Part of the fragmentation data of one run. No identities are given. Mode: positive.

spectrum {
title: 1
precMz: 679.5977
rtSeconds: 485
#peak_mz Abund
59.0612 125
88.1149 18
662.4959 48
679.5928 1000
}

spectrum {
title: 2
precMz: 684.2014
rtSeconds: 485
#peak_mz Abund
73.0475 9
147.0637 13
207.0287 19
221.0839 49
265.0130 8
266.9991 23
281.0512 37
295.0977 20
326.9685 7
341.0166 147
355.0708 109
400.9793 24
415.0327 11
429.0879 227
489.0514 15
489.0618 6
563.0653 20
684.1987 1000
}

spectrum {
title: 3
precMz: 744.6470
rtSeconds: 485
#peak_mz Abund
100.1140 179
184.0699 57
184.0809 21
344.1973 121
428.3333 32
603.5467 565
684.5045 50
744.6481 1000
}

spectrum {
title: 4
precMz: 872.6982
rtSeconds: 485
#peak_mz Abund
100.1155 49
184.0675 110
429.3769 1000
651.5179 41
687.6238 396
812.4376 138
812.5206 369
814.5994 139
855.5378 142
872.6882 565
}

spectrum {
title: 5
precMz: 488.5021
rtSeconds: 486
#peak_mz Abund
57.0721 24
89.0591 52
121.0660 118
133.0855 113
165.0910 104
177.1121 60
177.1248 24
209.1201 72
233.1889 138
255.1608 21
271.1528 21
277.2165 194
321.2404 46
359.2056 448
469.8415 42
471.3316 1000
}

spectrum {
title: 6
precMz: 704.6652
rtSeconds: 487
#peak_mz Abund
59.0641 111
100.1128 31
184.0731 100
313.2753 31
392.2943 108
704.6635 1000
}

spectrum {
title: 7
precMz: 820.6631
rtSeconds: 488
#peak_mz Abund
184.0735 62
385.2705 26
429.2286 34
429.2635 29
430.2429 14
651.5367 30
761.4655 58
762.6046 73
785.6684 13
790.5360 20
803.6080 26
820.6589 1000
}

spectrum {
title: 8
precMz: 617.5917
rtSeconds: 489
#peak_mz Abund
123.1230 19
544.5013 148
617.5978 1000
}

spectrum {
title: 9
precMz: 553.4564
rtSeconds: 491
#peak_mz Abund
493.2392 30
553.4620 1000
}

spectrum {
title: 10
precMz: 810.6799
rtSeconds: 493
#peak_mz Abund
184.0727 785
264.2693 108
618.6097 41
625.5148 66
627.5298 94
627.5703 40
630.6129 197
648.6293 63
751.5161 84
793.4874 35
810.6720 1000
}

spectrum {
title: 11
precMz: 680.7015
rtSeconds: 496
#peak_mz Abund
383.1436 20
439.2064 60
495.2656 210
551.3278 250
565.5104 28
607.3894 311
663.4538 1000
}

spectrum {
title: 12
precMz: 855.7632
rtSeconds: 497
#peak_mz Abund
59.0639 45
88.1145 42
203.1848 48
278.2891 70
530.4373 97
627.5313 211
647.4352 64
651.5320 75
652.5089 65
672.6144 38
675.6441 66
756.6030 110
795.5731 71
796.4648 83
796.5893 762
837.6791 73
837.7023 73
855.7550 1000
}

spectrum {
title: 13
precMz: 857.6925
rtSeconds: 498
#peak_mz Abund
59.0625 25
184.0730 28
651.5224 12
674.5037 12
674.5201 14
695.6883 28
758.5697 51
762.5052 42
774.5554 38
792.5508 27
794.6978 55
797.3596 17
797.4289 9
797.4649 49
798.5084 60
812.7023 56
822.5889 9
857.6923 1000
}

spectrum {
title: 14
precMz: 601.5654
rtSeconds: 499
#peak_mz Abund
123.1152 12
133.0824 14
177.1076 6
415.2430 8
416.2505 24
462.4205 5
510.4675 6
528.4745 171
584.4413 10
601.5661 1000
}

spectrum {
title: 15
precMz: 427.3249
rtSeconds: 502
#peak_mz Abund
100.1094 128
101.1154 43
101.1196 107
139.1102 100
427.3302 1000
}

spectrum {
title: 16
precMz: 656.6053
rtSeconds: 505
#peak_mz Abund
281.0131 432
309.0441 467
309.0690 175
439.3717 435
549.2829 351
579.3282 300
591.3704 1000
591.3960 303
598.4552 122
620.6024 124
621.4096 311
639.4230 252
656.6104 192
}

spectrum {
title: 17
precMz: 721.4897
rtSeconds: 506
#peak_mz Abund
184.0711 50
264.2646 77
321.2105 70
451.2051 19
451.2300 64
580.5490 59
586.5938 56
586.6331 14
604.5999 552
622.6079 282
632.3677 15
632.3813 15
632.3949 49
651.5105 20
651.5308 62
651.5740 67
661.5211 48
721.4806 1000
}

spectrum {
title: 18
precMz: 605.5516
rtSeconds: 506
#peak_mz Abund
252.2727 8
264.2676 71
265.2747 24
587.5928 35
605.5508 1000
}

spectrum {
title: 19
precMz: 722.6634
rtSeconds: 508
#peak_mz Abund
100.1132 291
184.0722 183
581.5033 62
581.5320 165
604.6196 147
605.6084 363
607.5083 63
607.5633 395
622.6000 85
623.6121 90
627.5319 135
632.4012 210
633.3907 172
634.3950 116
653.5396 196
658.4061 177
705.4506 118
722.6654 1000
}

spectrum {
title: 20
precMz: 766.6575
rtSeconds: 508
#peak_mz Abund
184.0748 106
311.2384 86
341.3030 63
385.2893 106
493.3925 468
551.5079 146
577.5229 59
581.5284 79
581.5472 83
625.5088 323
625.5244 208
651.5329 1000
651.5797 50
706.5519 52
723.4937 66
749.4889 72
749.5173 306
766.6510 723
}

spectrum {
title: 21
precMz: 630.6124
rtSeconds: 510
#peak_mz Abund
55.0562 9
100.1167 26
262.2513 51
262.2698 10
264.2680 146
282.2773 48
342.3015 15
557.5157 68
595.5581 20
612.5874 25
612.6141 25
630.6097 1000
}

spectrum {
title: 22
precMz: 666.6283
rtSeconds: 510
#peak_mz Abund
184.0778 27
278.2243 53
291.2648 31
339.2867 191
341.3067 132
365.3057 131
367.3237 95
369.3388 36
551.5005 27
631.5652 1000
648.6373 23
649.4257 38
649.4500 46
649.5724 129
649.6478 23
666.6354 280
}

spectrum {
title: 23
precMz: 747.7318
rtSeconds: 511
#peak_mz Abund
184.0745 132
262.2514 135
264.2711 41
347.2298 34
433.3533 23
612.6144 52
630.6197 1000
648.6291 314
687.5007 20
687.5319 38
747.7238 321
}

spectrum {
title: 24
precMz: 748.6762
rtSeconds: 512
#peak_mz Abund
100.1135 67
184.0748 185
262.2533 173
263.2520 79
364.2607 260
385.2758 744
393.3690 110
607.5152 217
607.5610 105
613.6153 126
619.5028 79
630.6062 84
630.6245 223
631.6242 1000
648.6163 226
649.6335 490
686.4668 76
748.6744 471
}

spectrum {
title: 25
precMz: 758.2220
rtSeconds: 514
#peak_mz Abund
147.0652 17
184.0714 10
207.0310 14
221.0843 33
265.0197 7
267.0014 13
281.0514 162
295.1006 11
299.0617 8
326.9612 13
341.0166 83
355.0680 34
369.1274 7
400.9758 9
415.0358 46
429.0901 75
503.1091 130
758.2200 1000
}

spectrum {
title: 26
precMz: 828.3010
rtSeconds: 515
#peak_mz Abund
88.1137 304
184.0709 229
627.5355 212
645.4728 286
687.6520 222
713.6667 301
769.4941 78
798.0158 318
828.2984 1000
}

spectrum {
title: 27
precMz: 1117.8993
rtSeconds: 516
#peak_mz Abund
282.2796 31
651.5331 489
1016.7803 44
1030.7898 1000
}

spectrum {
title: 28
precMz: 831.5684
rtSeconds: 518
#peak_mz Abund
124.9981 14
184.0731 144
185.0780 26
413.2667 16
532.4254 18
597.4808 19
603.5301 19
639.5604 26
646.4715 26
648.4857 40
648.5156 30
772.4852 58
772.5116 22
795.3983 22
813.5023 37
822.5285 30
825.8856 22
831.5704 1000
}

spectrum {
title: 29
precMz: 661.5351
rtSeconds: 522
#peak_mz Abund
660.6537 54
661.3564 171
661.4069 203
661.5408 1000
}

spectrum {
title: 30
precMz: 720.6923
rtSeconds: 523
#peak_mz Abund
59.0649 30
133.0878 23
177.1089 35
184.0711 105
221.1398 78
579.5352 1000
579.5725 102
605.5505 152
644.6498 33
703.4867 86
720.6848 180
}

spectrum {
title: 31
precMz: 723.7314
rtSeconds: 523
#peak_mz Abund
88.1143 435
607.3939 210
608.5493 210
608.5822 1000
618.6252 424
663.4429 330
663.4737 220
706.5128 113
}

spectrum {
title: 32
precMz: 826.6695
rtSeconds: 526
#peak_mz Abund
83.0892 7
100.1128 101
147.1139 7
175.0958 8
391.2828 7
627.5487 26
651.5314 10
761.5191 8
791.6760 13
808.5735 41
809.4728 8
824.0201 13
824.0565 13
826.6656 1000
}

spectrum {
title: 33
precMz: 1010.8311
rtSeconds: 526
#peak_mz Abund
100.1123 34
603.5384 30
631.5611 7
652.5356 7
893.7283 14
975.7580 13
992.7993 30
992.8327 14
1002.1514 22
1002.1916 9
1010.8347 1000
}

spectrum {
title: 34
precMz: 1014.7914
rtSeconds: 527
#peak_mz Abund
279.2713 13
282.2767 26
307.3018 11
310.3092 18
380.2543 7
532.5510 6
607.5112 104
630.5226 46
635.5410 145
704.5630 6
746.5057 22
774.5288 9
1014.7899 1000
}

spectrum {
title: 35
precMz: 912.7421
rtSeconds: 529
#peak_mz Abund
88.1133 34
100.1138 22
135.1201 15
277.2167 15
534.0434 12
597.4847 67
597.5076 16
599.5101 14
601.5151 13
816.3199 11
860.3308 15
877.7264 534
895.1532 15
895.7128 11
895.7444 19
912.7452 1000
}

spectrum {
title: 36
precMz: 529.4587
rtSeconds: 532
#peak_mz Abund
161.0918 49
221.1204 35
235.1590 12
259.1665 25
487.4549 103
529.4635 1000
}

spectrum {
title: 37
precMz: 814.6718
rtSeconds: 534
#peak_mz Abund
88.0749 36
88.1130 424
120.9654 84
184.0760 656
197.0767 98
197.0867 89
629.5563 144
651.5097 146
673.5134 149
673.5372 701
745.5325 677
747.4872 1000
754.5820 105
755.5206 262
761.5380 211
763.4965 158
763.5203 88
771.4952 495
}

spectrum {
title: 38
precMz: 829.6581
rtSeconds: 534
#peak_mz Abund
121.1001 33
184.0729 724
644.5860 77
646.4851 467
646.5063 26
652.5333 77
770.4742 838
770.5443 28
826.9200 87
829.6594 1000
}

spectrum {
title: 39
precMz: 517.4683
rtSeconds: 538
#peak_mz Abund
123.1173 76
127.0764 32
331.2161 52
457.2163 73
457.2752 61
472.3188 25
517.4760 1000
}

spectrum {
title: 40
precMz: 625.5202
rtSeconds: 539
#peak_mz Abund
147.0625 9
487.3645 24
623.4171 37
625.5176 1000
}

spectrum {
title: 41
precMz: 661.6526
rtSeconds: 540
#peak_mz Abund
346.3327 91
360.3467 53
360.3617 35
395.4056 38
423.4302 54
562.4083 31
626.6140 1000
661.6526 472
}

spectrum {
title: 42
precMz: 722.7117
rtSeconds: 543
#peak_mz Abund
59.0617 101
165.0933 27
184.0772 35
280.2673 66
424.4600 24
579.5269 64
581.5366 93
607.5682 500
646.6486 33
664.6266 30
686.6835 31
687.6037 39
704.6882 150
704.7102 31
705.4423 65
705.4875 159
705.6252 47
722.7115 1000
}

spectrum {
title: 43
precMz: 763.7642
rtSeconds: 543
#peak_mz Abund
86.0989 28
184.0728 786
185.0770 137
264.2686 196
413.2599 41
628.6301 34
628.6419 51
646.6498 1000
664.6605 229
681.6314 55
763.7720 195
}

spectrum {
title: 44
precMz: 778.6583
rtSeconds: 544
#peak_mz Abund
193.0221 71
221.0481 297
387.2901 132
392.2907 101
461.2912 54
461.3091 44
473.3311 474
489.3322 68
637.5143 66
637.5520 75
725.6235 61
731.5806 61
743.6188 915
760.5367 75
761.5919 75
761.6132 67
761.6418 107
778.6487 1000
}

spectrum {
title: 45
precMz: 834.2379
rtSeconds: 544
#peak_mz Abund
184.0702 10
281.0520 36
282.0514 12
355.0755 27
357.0570 27
357.0718 125
415.0361 29
505.0966 48
650.5151 72
834.2346 1000
}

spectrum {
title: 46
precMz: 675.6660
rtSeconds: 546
#peak_mz Abund
360.3531 209
640.6292 1000
658.6395 28
675.6679 147
}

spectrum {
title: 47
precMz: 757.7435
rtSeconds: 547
#peak_mz Abund
55.0566 7
83.0870 18
100.1124 211
184.0729 13
337.2430 39
338.2465 33
398.2995 9
696.5914 7
697.5865 71
757.7465 1000
}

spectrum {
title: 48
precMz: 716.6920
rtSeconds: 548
#peak_mz Abund
59.0629 164
446.1863 10
575.5057 34
575.5366 12
601.5189 20
609.2433 12
609.2695 20
716.6924 1000
}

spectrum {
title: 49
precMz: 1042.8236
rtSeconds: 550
#peak_mz Abund
184.0706 11
277.2187 14
307.2982 32
310.3022 57
627.5149 5
635.5306 137
635.5485 41
651.5319 18
658.5523 50
758.5593 17
758.5838 22
774.5460 6
982.6758 22
982.7007 19
1006.9152 26
1042.8219 1000
}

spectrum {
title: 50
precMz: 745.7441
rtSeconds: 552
#peak_mz Abund
88.0769 341
88.1135 1000
184.0719 49
603.5350 39
604.5377 209
646.6042 40
680.6213 44
685.6378 40
743.3922 23
}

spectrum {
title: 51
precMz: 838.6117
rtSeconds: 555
#peak_mz Abund
184.0738 41
419.2460 96
651.5410 26
653.5370 106
761.5104 118
773.5348 54
776.1384 24
778.5882 1000
791.5438 26
838.6099 723
}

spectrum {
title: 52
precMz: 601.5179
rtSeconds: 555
#peak_mz Abund
133.0882 24
384.3204 31
416.2574 32
601.5186 1000
}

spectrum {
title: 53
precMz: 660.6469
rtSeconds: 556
#peak_mz Abund
264.2692 133
360.3630 21
361.3539 67
640.6149 28
641.6177 64
642.6321 1000
}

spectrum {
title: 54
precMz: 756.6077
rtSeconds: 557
#peak_mz Abund
100.1160 20
184.0752 39
337.2421 224
337.2661 35
365.1404 12
366.1319 9
366.1422 24
397.2959 22
416.3035 10
483.3731 18
573.4578 8
669.3389 17
696.5875 319
697.4716 8
756.6039 1000
}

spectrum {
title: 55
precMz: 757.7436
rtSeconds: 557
#peak_mz Abund
83.0868 11
100.1131 205
184.0697 8
337.2373 36
338.2334 5
338.2518 27
398.2964 17
551.4916 5
697.5896 130
757.7440 1000
}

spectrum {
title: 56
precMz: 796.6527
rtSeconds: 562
#peak_mz Abund
133.0868 70
177.1125 50
184.0740 51
197.0803 1000
198.0845 214
237.1130 80
277.2167 97
600.5582 65
646.4832 49
714.5533 92
764.6077 135
778.6205 237
779.5141 468
}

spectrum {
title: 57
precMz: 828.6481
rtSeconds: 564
#peak_mz Abund
146.9879 112
175.1521 31
439.3451 33
629.5476 40
645.4911 886
768.4908 44
769.4796 643
825.9249 68
828.6510 1000
}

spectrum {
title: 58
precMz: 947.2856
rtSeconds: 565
#peak_mz Abund
59.0630 58
100.1121 23
464.3783 50
491.4057 69
492.3840 52
493.3757 69
533.4023 54
600.5002 114
601.4922 153
938.6268 48
947.2838 1000
}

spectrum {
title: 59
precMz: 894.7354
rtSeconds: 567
#peak_mz Abund
83.0866 12
100.1126 158
819.5541 6
834.5775 10
894.7320 1000
}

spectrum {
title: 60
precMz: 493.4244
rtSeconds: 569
#peak_mz Abund
60.0862 47
102.1275 1000
103.1311 402
197.0846 68
364.1696 92
476.2987 53
}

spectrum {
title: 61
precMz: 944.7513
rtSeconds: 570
#peak_mz Abund
463.3775 25
491.3719 197
501.3937 89
503.4085 34
599.5022 192
615.4968 19
675.5435 26
742.6069 35
759.6385 85
771.6141 24
781.6288 81
787.6342 50
788.6407 104
798.6646 35
799.6647 108
844.6708 19
900.6516 36
944.7548 1000
}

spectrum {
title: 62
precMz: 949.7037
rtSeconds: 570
#peak_mz Abund
599.5118 39
624.4211 38
680.4871 61
693.5051 58
749.5639 72
764.5709 58
764.5991 243
792.5719 116
793.5954 1000
803.6100 90
804.6264 258
805.6299 47
849.5984 63
849.6306 279
891.6572 62
896.5689 64
903.7045 268
949.7122 825
}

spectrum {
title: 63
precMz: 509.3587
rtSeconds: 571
#peak_mz Abund
118.1220 36
163.1489 11
175.1457 44
195.0948 23
197.0801 418
344.9475 15
405.0300 83
491.3573 55
509.3594 1000
}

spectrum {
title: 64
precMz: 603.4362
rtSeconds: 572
#peak_mz Abund
88.1154 110
197.0831 25
251.1197 43
419.3672 56
543.1243 21
603.4360 1000
}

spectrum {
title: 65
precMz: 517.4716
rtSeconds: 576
#peak_mz Abund
119.0859 5
123.1149 36
165.0861 11
280.1744 8
323.2207 16
359.1974 11
360.2124 13
434.2007 14
457.2847 31
480.9214 7
487.4044 11
517.4719 1000
}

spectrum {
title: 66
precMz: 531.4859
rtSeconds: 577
#peak_mz Abund
81.0743 17
123.1187 68
123.1289 9
351.1458 15
449.2996 11
453.1717 17
471.2132 6
494.9624 24
515.4288 18
531.4883 1000
}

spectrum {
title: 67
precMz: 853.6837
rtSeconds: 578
#peak_mz Abund
59.0630 963
59.0699 665
551.5162 812
836.5396 1000
}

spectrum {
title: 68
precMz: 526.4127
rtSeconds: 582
#peak_mz Abund
100.1124 69
341.1935 20
385.2560 21
385.2712 7
526.4088 1000
}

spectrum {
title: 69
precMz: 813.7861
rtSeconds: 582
#peak_mz Abund
184.0734 134
186.0776 11
197.0819 78
198.0856 16
218.1952 11
237.1189 10
627.5219 22
628.5084 16
628.5453 16
674.6627 21
739.5452 9
740.7018 20
754.4839 13
785.5997 20
795.6467 9
796.6314 51
796.6476 22
813.7817 1000
}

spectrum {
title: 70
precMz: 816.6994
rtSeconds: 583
#peak_mz Abund
184.0726 112
517.4272 42
519.4397 67
521.4496 34
543.4376 50
545.4553 71
571.4692 55
573.4926 33
575.5034 58
599.5081 20
601.5173 36
675.5233 43
758.5529 50
758.5786 85
782.5632 18
798.5621 26
799.6877 21
816.7078 1000
}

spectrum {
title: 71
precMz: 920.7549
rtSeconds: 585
#peak_mz Abund
262.2293 31
467.3733 88
491.3767 107
501.3958 46
573.4713 28
575.5064 132
651.5502 31
735.6379 91
757.6349 23
763.6035 36
763.6542 21
764.6356 63
775.6725 27
782.5834 47
860.5961 195
860.6569 19
885.8160 17
920.7585 1000
}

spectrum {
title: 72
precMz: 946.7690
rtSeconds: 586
#peak_mz Abund
262.2282 21
491.3746 111
493.3903 82
501.3909 21
503.4076 32
505.4276 16
601.5184 139
677.5524 28
746.6257 26
761.6319 28
761.6534 61
783.6525 41
789.6495 39
790.6512 107
834.6490 28
861.5934 22
943.7684 18
946.7691 1000
}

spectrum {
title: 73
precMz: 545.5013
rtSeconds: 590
#peak_mz Abund
123.1143 34
167.9922 6
215.0676 6
228.0091 20
365.1530 25
528.4071 10
545.5001 1000
}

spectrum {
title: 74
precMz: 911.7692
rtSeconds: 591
#peak_mz Abund
59.0655 22
832.5358 164
876.5851 169
911.7731 1000
}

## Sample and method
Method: positive mode
Run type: pooled QC
Study: Metabolomics Workbench ST000671 - GNPS - LCR/HCR rat mitochondrial study
Tags: Metabolomics Workbench, ST000671, MS analysis
